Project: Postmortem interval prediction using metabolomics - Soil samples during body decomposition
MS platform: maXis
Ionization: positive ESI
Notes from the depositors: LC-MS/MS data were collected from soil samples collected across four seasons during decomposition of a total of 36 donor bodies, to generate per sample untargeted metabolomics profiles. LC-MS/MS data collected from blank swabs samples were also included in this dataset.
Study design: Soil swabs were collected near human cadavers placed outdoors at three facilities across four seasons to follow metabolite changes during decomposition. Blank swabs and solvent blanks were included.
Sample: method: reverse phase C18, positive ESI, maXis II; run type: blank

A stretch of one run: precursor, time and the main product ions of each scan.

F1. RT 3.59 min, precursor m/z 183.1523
m/z	intensità
83.083	17
113.971	15
123.123	28
133.945	16
142.968	20
149.128	21
155.083	12
156.138	81
159.940	13
159.967	42
160.966	16
161.089	22
177.974	9
183.150	100

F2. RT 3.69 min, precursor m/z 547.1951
m/z	intensità
233.077	16
234.074	3
337.105	100
338.107	24
339.106	6

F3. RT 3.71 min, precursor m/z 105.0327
m/z	intensità
78.938	3
105.034	100

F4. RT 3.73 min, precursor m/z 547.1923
m/z	intensità
233.076	8
337.057	12
337.105	100
338.106	25
339.108	5

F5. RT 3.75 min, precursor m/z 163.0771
m/z	intensità
105.033	23
138.067	7
163.077	100

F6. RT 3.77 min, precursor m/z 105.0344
m/z	intensità
104.997	15
105.035	100
105.071	19

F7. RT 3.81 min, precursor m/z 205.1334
m/z	intensità
123.856	12
132.137	12
178.126	100
179.007	10

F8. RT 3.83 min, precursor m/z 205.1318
m/z	intensità
105.036	30
105.111	2
178.112	11
178.992	17
195.006	13
205.128	100

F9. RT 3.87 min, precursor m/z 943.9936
m/z	intensità
222.977	5
237.152	7
269.052	8
381.104	5
401.014	6
405.152	7
478.984	5
510.977	4
573.193	8
635.358	5
664.349	5
773.440	5
838.188	7
943.998	100

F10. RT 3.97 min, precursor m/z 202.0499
m/z	intensità
87.045	18
111.109	11
185.916	10
186.066	14
202.049	100

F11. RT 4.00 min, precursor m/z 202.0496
m/z	intensità
88.039	13
174.993	18
202.052	100

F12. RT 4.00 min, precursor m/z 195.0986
m/z	intensità
133.102	79
154.934	100

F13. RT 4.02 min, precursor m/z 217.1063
m/z	intensità
105.031	100
106.034	39
160.966	24
160.990	38
179.002	29
199.094	26
215.004	28
217.105	95

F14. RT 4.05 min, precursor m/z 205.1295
m/z	intensità
105.032	12
157.169	6
158.120	16
160.171	6
166.092	18
178.088	5
178.111	20
179.012	17
179.120	9
187.099	18
205.131	100

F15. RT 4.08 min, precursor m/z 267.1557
m/z	intensità
95.088	19
119.082	19
180.140	26
207.125	5
249.224	15
263.076	22
265.257	13
267.152	100

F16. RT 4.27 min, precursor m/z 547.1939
m/z	intensità
233.079	13
234.070	3
337.104	100
338.106	11

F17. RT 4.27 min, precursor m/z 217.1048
m/z	intensità
105.013	32
105.033	54
178.965	16
196.990	32
197.014	28
200.159	33
215.023	57
217.102	100

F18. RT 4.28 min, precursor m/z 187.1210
m/z	intensità
144.146	22
151.840	5
180.231	7
181.122	18
187.120	100

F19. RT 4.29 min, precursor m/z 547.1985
m/z	intensità
233.047	3
233.080	11
337.105	100
338.106	19

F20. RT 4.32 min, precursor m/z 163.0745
m/z	intensità
105.031	42
163.075	100

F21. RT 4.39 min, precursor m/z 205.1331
m/z	intensità
105.018	19
105.144	6
196.124	20
205.131	100

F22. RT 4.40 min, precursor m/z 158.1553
m/z	intensità
77.025	8
158.156	100

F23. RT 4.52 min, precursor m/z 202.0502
m/z	intensità
179.000	10
183.104	3
183.171	15
202.047	100

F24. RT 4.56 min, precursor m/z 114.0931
m/z	intensità
80.306	5
92.730	5
114.091	100

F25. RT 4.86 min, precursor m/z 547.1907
m/z	intensità
233.078	13
337.015	4
337.056	11
337.106	100
338.109	15

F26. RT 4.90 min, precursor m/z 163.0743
m/z	intensità
105.035	30
154.465	3
163.073	100

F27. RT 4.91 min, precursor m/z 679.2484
m/z	intensità
337.104	61
338.108	13
365.135	100
366.141	25

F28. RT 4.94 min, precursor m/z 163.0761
m/z	intensità
105.004	7
105.032	62
127.913	5
163.080	100

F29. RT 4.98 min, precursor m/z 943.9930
m/z	intensità
211.110	80
337.100	92
419.081	90
419.216	93
424.474	70
427.141	93
506.929	64
565.947	100
591.212	69
639.988	57
682.775	74
723.169	54
733.969	67
941.506	51

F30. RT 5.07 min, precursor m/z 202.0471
m/z	intensità
167.074	100
178.964	82
185.144	60

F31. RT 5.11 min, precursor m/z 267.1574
m/z	intensità
133.115	27
203.012	100
222.187	53
225.079	80
231.063	39

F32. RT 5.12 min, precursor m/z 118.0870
m/z	intensità
116.027	5
118.089	100

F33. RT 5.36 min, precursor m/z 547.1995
m/z	intensità
233.082	24
321.914	4
337.042	9
337.104	100
338.106	18
339.106	4
365.147	3

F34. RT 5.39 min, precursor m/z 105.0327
m/z	intensità
105.004	12
105.034	100

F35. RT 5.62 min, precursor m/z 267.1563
m/z	intensità
85.102	38
99.036	15
109.015	15
139.963	8
189.120	29
213.104	19
233.063	15
263.024	16
267.157	100

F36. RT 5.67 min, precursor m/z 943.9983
m/z	intensità
233.060	16
248.085	13
262.949	18
265.013	27
283.155	16
337.111	16
365.132	13
379.198	23
495.115	22
629.139	16
647.019	16
679.315	15
897.050	14
943.992	100

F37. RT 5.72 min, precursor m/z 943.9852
m/z	intensità
163.070	20
182.992	14
223.901	14
248.917	21
297.120	19
307.137	14
365.134	22
367.217	19
499.058	14
546.972	13
574.931	14
628.967	18
842.401	18
943.998	100

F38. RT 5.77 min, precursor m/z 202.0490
m/z	intensità
83.041	27
93.061	63
115.114	79
161.080	100

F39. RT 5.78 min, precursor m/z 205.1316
m/z	intensità
169.085	13
178.101	9
186.036	13
193.080	5
197.012	13
205.133	100

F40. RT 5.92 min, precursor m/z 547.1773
m/z	intensità
233.048	3
233.080	14
234.083	4
235.084	4
337.108	100
338.108	26
545.081	3

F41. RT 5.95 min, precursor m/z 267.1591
m/z	intensità
155.112	9
181.049	15
191.103	3
191.164	11
217.046	8
238.220	7
249.181	10
265.140	10
265.257	13
267.161	100

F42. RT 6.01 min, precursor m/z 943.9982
m/z	intensità
179.105	21
226.171	7
240.966	10
314.954	18
316.209	15
336.985	14
433.940	17
445.867	8
571.165	10
606.234	13
630.742	13
766.461	11
875.437	11
944.000	100

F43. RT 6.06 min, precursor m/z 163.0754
m/z	intensità
105.036	45
163.078	100

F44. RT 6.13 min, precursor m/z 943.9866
m/z	intensità
157.101	13
210.066	14
250.171	13
301.184	13
315.171	12
337.105	10
368.998	15
399.124	15
421.189	11
582.044	21
605.068	10
757.056	18
809.462	14
943.994	100

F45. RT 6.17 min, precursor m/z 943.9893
m/z	intensità
301.058	10
322.883	10
337.097	7
338.109	7
365.109	10
395.065	8
587.111	11
601.303	10
603.031	8
664.761	9
711.152	7
876.839	8
881.932	5
943.999	100

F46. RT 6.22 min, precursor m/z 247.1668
m/z	intensità
98.892	6
106.033	35
124.088	100
130.864	7
161.027	6
233.081	18
242.956	15
247.166	71

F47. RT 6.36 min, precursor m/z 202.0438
m/z	intensità
96.030	20
183.134	12
186.088	7
188.128	19
202.041	100

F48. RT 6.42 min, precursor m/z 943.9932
m/z	intensità
198.866	13
205.087	21
243.137	14
263.060	25
290.077	23
313.001	18
323.164	31
365.158	14
562.332	13
627.298	18
629.831	19
673.390	15
928.205	14
943.981	100

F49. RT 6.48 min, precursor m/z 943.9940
m/z	intensità
229.003	17
251.143	12
256.131	10
295.732	10
321.860	14
405.172	15
484.912	16
585.165	13
609.908	10
685.286	11
752.397	11
912.954	12
941.566	15
943.984	100

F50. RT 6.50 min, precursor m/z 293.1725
m/z	intensità
100.956	4
107.089	12
161.123	12
167.076	8
173.127	12
241.198	14
275.163	13
276.166	9
285.062	9
291.170	12
293.170	100

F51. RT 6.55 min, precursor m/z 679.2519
m/z	intensità
337.105	57
338.112	9
365.136	100
366.142	24
367.143	6

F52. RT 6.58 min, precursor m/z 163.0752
m/z	intensità
77.032	100
105.032	87
116.971	45

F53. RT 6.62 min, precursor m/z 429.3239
m/z	intensità
226.156	10
263.167	12
291.140	8
353.147	9
400.045	9
406.906	6
411.035	7
429.319	100

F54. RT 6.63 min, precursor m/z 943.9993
m/z	intensità
94.048	10
209.130	9
233.159	17
365.149	11
366.208	8
367.274	10
404.940	9
408.761	12
447.256	15
647.382	19
781.174	9
925.173	10
937.770	7
943.994	100

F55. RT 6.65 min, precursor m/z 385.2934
m/z	intensità
183.065	3
301.156	5
383.306	3
385.298	100

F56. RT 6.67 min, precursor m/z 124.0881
m/z	intensità
123.077	22
124.009	8
124.056	16
124.086	100

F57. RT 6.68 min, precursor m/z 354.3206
m/z	intensità
107.026	22
160.058	5
178.121	23
249.069	15
295.028	20
307.260	14
313.280	40
331.280	36
331.306	47
332.308	33
338.813	5
349.289	10
352.227	3
354.319	100

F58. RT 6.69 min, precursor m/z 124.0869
m/z	intensità
83.061	16
124.089	100

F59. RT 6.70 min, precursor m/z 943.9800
m/z	intensità
188.955	13
337.097	9
341.064	7
476.127	10
494.855	9
519.064	12
533.063	11
557.152	9
557.937	14
563.001	15
613.057	10
643.021	12
930.467	15
943.994	100

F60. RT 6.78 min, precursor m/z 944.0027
m/z	intensità
86.028	7
261.091	12
298.987	10
311.999	15
315.169	7
337.058	13
387.047	8
436.089	11
515.341	11
613.085	10
627.134	10
627.252	12
667.095	11
943.993	100
